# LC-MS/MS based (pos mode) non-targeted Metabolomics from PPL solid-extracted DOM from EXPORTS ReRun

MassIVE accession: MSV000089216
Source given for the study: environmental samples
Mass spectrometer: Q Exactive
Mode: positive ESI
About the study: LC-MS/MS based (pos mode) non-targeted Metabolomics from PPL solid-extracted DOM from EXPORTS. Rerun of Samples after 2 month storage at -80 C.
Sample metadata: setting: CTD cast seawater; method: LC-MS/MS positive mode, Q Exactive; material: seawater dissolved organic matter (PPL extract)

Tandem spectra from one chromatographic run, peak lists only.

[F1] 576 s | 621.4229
74.0971: 10000 / 183.1624: 5039 / 185.1594: 1332
147.1858: 1046

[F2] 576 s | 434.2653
74.0970: 10000 / 217.4102: 2625 / 57.0706: 1173
303.3271: 514 / 127.7523: 336 / 67.4245: 315
63.6920: 311 / 197.3534: 310 / 66.1622: 301
110.6571: 291 / 201.7181: 276 / 78.6068: 258

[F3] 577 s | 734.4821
74.0970: 10000 / 183.1624: 3989 / 185.1593: 3679
217.8215: 1182 / 147.1856: 1060 / 184.1659: 363
217.8475: 263 / 149.9715: 239 / 296.2198: 216
268.1770: 208

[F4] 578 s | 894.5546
183.1624: 10000 / 74.0971: 8340 / 185.1600: 3188
403.2899: 1920 / 147.1855: 1918 / 401.2958: 1315
510.3702: 591 / 98.1068: 583 / 248.0641: 580
199.1204: 574 / 226.7696: 573

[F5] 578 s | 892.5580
183.1625: 10000 / 74.0970: 7168 / 401.2914: 1738
403.2889: 1422 / 147.1854: 1243 / 185.1594: 1169
292.2275: 568 / 168.8057: 518 / 488.5630: 506
443.1635: 498 / 69.9400: 457 / 82.0517: 435

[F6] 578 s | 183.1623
74.0970: 10000 / 113.9639: 3960 / 131.9744: 1897
72.9377: 1835 / 159.9692: 1252 / 57.0706: 916
90.9484: 809 / 56.9429: 715 / 141.9588: 658
155.9744: 411 / 148.9770: 316 / 97.9691: 285
102.9482: 279 / 118.9917: 254

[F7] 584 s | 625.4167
74.0971: 10000 / 185.1593: 3052 / 183.1616: 2412
147.1858: 881 / 75.1005: 661 / 269.0612: 366
336.2149: 348 / 90.1028: 331 / 63.9981: 306

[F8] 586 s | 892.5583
183.1625: 10000 / 74.0970: 9355 / 218.1952: 3916
401.2914: 2747 / 185.1593: 1571 / 147.1856: 1310
292.2281: 1293 / 403.2903: 1013 / 303.3242: 745
752.1253: 669 / 695.3803: 631 / 135.8333: 601

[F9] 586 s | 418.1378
74.0971: 10000 / 303.3253: 1099 / 57.0707: 758
62.9819: 543 / 189.1605: 481 / 62.0749: 443

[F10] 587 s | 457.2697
74.0970: 10000 / 57.0705: 2001 / 285.2420: 1433
181.0644: 1047

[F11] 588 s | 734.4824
74.0970: 10000 / 185.1594: 5483 / 183.1623: 5361
147.1852: 1029 / 294.2250: 609 / 184.1650: 415
75.1002: 303 / 403.2888: 292 / 186.1627: 205

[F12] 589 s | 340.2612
74.0971: 10000 / 98.9846: 4053 / 57.0706: 1487
218.8182: 859 / 218.7920: 429 / 155.0473: 403
252.7851: 206

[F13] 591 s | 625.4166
74.0971: 10000 / 185.1601: 3127 / 183.1624: 1846
303.3405: 1170 / 66.9320: 519 / 95.0861: 467
193.1676: 450 / 130.9759: 445 / 204.8457: 441

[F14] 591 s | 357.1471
357.1471: 10000 / 74.0970: 1472 / 119.0856: 625
133.1010: 579 / 206.2338: 540 / 58.0856: 511

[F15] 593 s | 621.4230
74.0970: 10000 / 183.1623: 4866 / 185.1590: 1399
147.1858: 1085 / 621.4191: 263

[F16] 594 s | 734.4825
74.0971: 10000 / 183.1624: 4478 / 185.1594: 4023
147.1856: 1031 / 219.9662: 838 / 219.9409: 691
294.2258: 600 / 75.1003: 468 / 560.6000: 359
564.1761: 308 / 57.9377: 293 / 167.1635: 282

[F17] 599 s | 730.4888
74.0971: 10000 / 183.1623: 8110 / 185.1594: 1685
147.1856: 1249 / 220.1559: 417 / 292.2278: 370
401.2914: 318 / 294.2238: 309 / 403.2899: 260

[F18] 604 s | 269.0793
142.9386: 10000 / 269.0794: 4509 / 218.1788: 1053
223.1473: 300 / 69.0705: 267 / 121.1013: 251
251.1425: 232 / 181.1023: 224

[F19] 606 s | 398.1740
357.1472: 10000 / 74.0970: 4663 / 57.0708: 611
398.1719: 540 / 315.3578: 457 / 194.9225: 442
265.2350: 419

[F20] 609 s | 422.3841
74.0970: 10000 / 57.0707: 1049 / 218.1003: 1030

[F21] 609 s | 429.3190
429.3200: 10000 / 74.0971: 1367 / 412.1990: 669
91.0581: 443 / 141.8414: 367 / 339.3622: 348
73.0475: 346

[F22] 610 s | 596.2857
74.0970: 10000 / 219.3417: 2822 / 57.0707: 1368
119.6453: 650 / 150.6217: 644 / 204.5316: 622
52.5456: 581 / 68.8713: 556 / 109.2887: 548

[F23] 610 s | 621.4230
74.0971: 10000 / 183.1623: 6533 / 185.1594: 1627
147.1858: 1211 / 219.8492: 545 / 57.0706: 333

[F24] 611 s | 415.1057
357.1469: 10000 / 80.9483: 2423 / 74.0970: 737
363.7636: 381 / 123.0806: 323 / 54.0407: 309
56.9257: 286

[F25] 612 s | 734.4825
74.0970: 10000 / 185.1595: 3801 / 183.1624: 3628
147.1855: 839 / 57.0708: 496 / 320.6586: 371
278.7806: 316

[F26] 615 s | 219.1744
203.1435: 10000 / 137.0965: 3868 / 121.0648: 2642
121.1012: 2348 / 201.1623: 1548 / 145.1013: 1521
119.0856: 1461 / 159.1162: 1434 / 161.1322: 1298
93.0705: 1289 / 82.9454: 1254 / 133.1015: 1078
69.0702: 1070 / 163.1110: 1038

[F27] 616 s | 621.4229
74.0971: 10000 / 183.1624: 5918 / 185.1595: 1482
147.1855: 978 / 57.0705: 220

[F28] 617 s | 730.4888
74.0971: 10000 / 183.1622: 8833 / 185.1591: 1892
147.1856: 1317 / 217.0572: 914 / 217.0835: 626
292.2262: 424 / 303.3255: 421 / 294.2254: 378
57.0705: 342 / 403.2892: 231 / 401.2913: 219

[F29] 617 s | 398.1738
357.1470: 10000 / 217.0483: 3101 / 74.0971: 1768
357.1939: 629 / 303.3169: 598 / 303.3508: 377
67.0673: 341 / 398.1726: 339 / 60.0394: 296

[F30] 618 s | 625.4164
74.0970: 10000 / 185.1593: 2317 / 183.1626: 1868
147.1863: 569 / 251.2892: 430 / 171.1746: 403
356.7699: 368
